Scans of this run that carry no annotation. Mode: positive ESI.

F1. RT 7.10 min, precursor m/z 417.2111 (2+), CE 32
m/z  intensity
74.060  9999
84.044  5380
102.055  2406
140.070  3906
185.092  2398
188.071  5078
203.103  9364
205.097  2524
231.098  4231
603.326  6171

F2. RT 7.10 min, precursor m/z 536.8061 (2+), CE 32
m/z  intensity
84.044  1014
84.080  993
86.096  1352
110.071  9999
129.102  1019
155.093  1212
514.706  1285
519.288  752
807.497  1161
935.548  1006

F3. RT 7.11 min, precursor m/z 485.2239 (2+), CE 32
m/z  intensity
86.097  605
110.072  686
201.124  724
335.642  521
392.184  1612
392.687  412
476.712  427
485.223  9999
565.658  563
947.463  384

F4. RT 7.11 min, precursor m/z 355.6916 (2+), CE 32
m/z  intensity
70.065  6528
84.045  3913
86.097  4538
110.072  4382
123.045  3115
156.077  5585
227.139  4030
304.178  7402
327.182  9999
355.692  6230

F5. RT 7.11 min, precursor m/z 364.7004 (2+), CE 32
m/z  intensity
84.045  9999
86.097  5825
101.071  2983
132.102  2856
169.133  1880
197.129  5214
226.119  1752
243.132  1820
254.151  3230
341.184  1844

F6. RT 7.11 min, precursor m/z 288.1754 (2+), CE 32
m/z  intensity
74.060  1961
81.070  1279
84.081  9999
156.078  1266
226.649  1559
272.621  2644
279.170  4539
279.672  2059
314.212  1591
429.242  1427

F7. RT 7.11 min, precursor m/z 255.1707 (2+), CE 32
m/z  intensity
81.070  1461
114.103  1970
168.126  2203
215.165  3881
224.170  2135
237.160  9999
237.661  3056
246.165  4177
246.665  1133
255.173  1543

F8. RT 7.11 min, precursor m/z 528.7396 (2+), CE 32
m/z  intensity
86.096  1462
110.072  2617
112.087  2094
415.193  6190
424.269  7529
466.280  3841
483.247  2146
500.282  2239
510.264  1529
528.741  9999

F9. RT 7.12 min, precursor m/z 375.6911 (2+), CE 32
m/z  intensity
84.045  3100
86.097  9999
110.072  4001
112.113  2688
197.131  1673
319.149  3713
375.690  6440
441.167  1389
554.258  1609
637.288  2688

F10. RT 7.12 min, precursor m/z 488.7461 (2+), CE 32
m/z  intensity
70.065  7335
120.065  1328
120.081  9999
249.124  1205
267.135  2138
341.685  3223
386.179  1305
500.222  4989
682.362  1330
710.359  3781

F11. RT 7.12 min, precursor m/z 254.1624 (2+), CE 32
m/z  intensity
72.081  828
81.070  9999
99.081  6210
114.103  9081
196.121  795
223.162  964
236.152  2817
245.159  844
288.196  3964
347.244  3615

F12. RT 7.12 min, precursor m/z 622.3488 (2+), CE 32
m/z  intensity
86.096  6088
101.071  2512
110.072  9999
120.081  3269
129.102  3108
136.075  2272
185.165  1572
201.123  2146
237.126  1254
748.725  987

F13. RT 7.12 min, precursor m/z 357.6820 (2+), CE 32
m/z  intensity
86.097  2575
130.066  2771
146.060  1948
159.092  6249
188.071  9999
205.097  2287
334.680  2488
397.183  5888
482.273  2859
510.267  2561

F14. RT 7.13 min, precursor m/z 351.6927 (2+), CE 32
m/z  intensity
84.045  1780
86.097  9999
101.071  1061
115.050  818
132.102  4421
198.088  751
201.099  637
216.098  703
312.131  760
458.200  588

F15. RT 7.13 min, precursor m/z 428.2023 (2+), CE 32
m/z  intensity
70.065  558
203.102  845
231.098  782
251.113  531
335.163  557
406.188  537
428.201  9999
603.326  445
833.415  1335
834.413  522

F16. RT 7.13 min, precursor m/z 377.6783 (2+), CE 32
m/z  intensity
70.065  2922
84.045  3918
86.097  7072
112.087  2276
188.071  3328
256.064  2246
256.562  2437
334.626  6983
377.677  9999
732.373  6635

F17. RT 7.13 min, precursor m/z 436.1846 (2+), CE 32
m/z  intensity
70.065  726
130.065  2463
159.092  4389
188.071  1235
312.132  1393
321.134  2824
405.166  967
405.660  757
414.172  9999
414.672  2849

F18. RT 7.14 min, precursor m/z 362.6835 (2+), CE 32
m/z  intensity
86.096  9999
87.055  1979
115.050  1905
132.102  4040
283.139  2140
452.187  1544
480.182  1866
565.271  1778
593.268  1170
610.316  939

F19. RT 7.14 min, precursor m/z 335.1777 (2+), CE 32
m/z  intensity
84.044  2837
86.097  3425
110.071  4235
136.076  9999
156.077  7143
159.092  7524
315.196  2499
317.166  3059
319.141  3083
397.182  2956

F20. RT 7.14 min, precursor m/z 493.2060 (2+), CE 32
m/z  intensity
70.066  3530
84.081  4936
86.097  4238
110.071  9999
120.081  6327
129.102  4257
156.077  3979
461.297  3855
471.192  5356
493.211  8778

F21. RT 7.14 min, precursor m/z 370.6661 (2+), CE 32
m/z  intensity
86.096  6000
234.579  3637
235.074  1855
248.577  2998
249.073  1001
257.582  2988
291.122  1676
314.124  9999
314.625  2248
370.666  9687

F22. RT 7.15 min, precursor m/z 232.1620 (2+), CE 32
m/z  intensity
84.081  2272
165.114  1750
174.121  1787
183.913  2002
187.165  1853
188.117  3091
200.152  1798
215.178  2893
223.156  2012
224.183  9999

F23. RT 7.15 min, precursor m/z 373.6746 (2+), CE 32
m/z  intensity
86.096  8964
132.102  9999
196.145  6835
197.128  5600
214.155  3767
224.140  3410
242.150  2149
355.234  6122
356.228  1567
373.674  1376

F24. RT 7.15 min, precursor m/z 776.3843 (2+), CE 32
m/z  intensity
110.071  9999
120.081  6621
129.102  8627
136.076  4962
243.146  3094
244.092  4156
503.254  3834
666.321  8162
765.391  4234
878.469  3233

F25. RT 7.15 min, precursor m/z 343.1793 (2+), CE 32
m/z  intensity
84.044  1362
86.096  9999
87.055  467
115.050  561
132.102  2868
198.089  569
201.098  480
263.634  473
312.129  587
423.164  548

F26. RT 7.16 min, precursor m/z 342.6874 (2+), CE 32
m/z  intensity
84.044  1405
86.096  9999
101.071  480
115.051  587
132.102  2334
198.088  532
201.098  467
263.635  575
312.128  526
423.164  531

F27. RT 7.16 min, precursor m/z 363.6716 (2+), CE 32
m/z  intensity
86.097  9999
87.055  2020
87.100  1493
115.050  2001
132.102  4072
275.126  1197
283.639  1774
453.190  1108
481.188  1178
566.275  1557

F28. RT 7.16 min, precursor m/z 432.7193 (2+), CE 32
m/z  intensity
84.045  4270
84.081  1634
86.096  9999
101.071  1618
102.055  970
110.071  3784
129.103  1034
132.102  2837
175.051  1639
602.240  1042

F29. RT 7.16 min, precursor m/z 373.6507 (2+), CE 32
m/z  intensity
83.060  1431
84.044  1492
86.096  8188
132.102  9999
196.145  7118
197.128  5688
214.155  3901
224.139  3266
242.150  2190
355.234  5546

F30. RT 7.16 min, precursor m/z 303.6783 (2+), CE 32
m/z  intensity
110.071  2993
240.155  4260
240.655  1695
249.160  5844
249.662  1950
263.158  2075
272.165  3359
280.677  5956
281.174  3088
303.678  9999

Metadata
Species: Homo sapiens
Mass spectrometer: Thermo Q Exactive HF-X Orbitrap
Clinical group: low semen quality
Birth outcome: Not-live birth
Material: seminal plasma
This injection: seminal quality: LSQ; chromatography: Reversed phase; Acquity UPLC HSS T3 C18 (100 x 2.1mm, 1.8um)
Project: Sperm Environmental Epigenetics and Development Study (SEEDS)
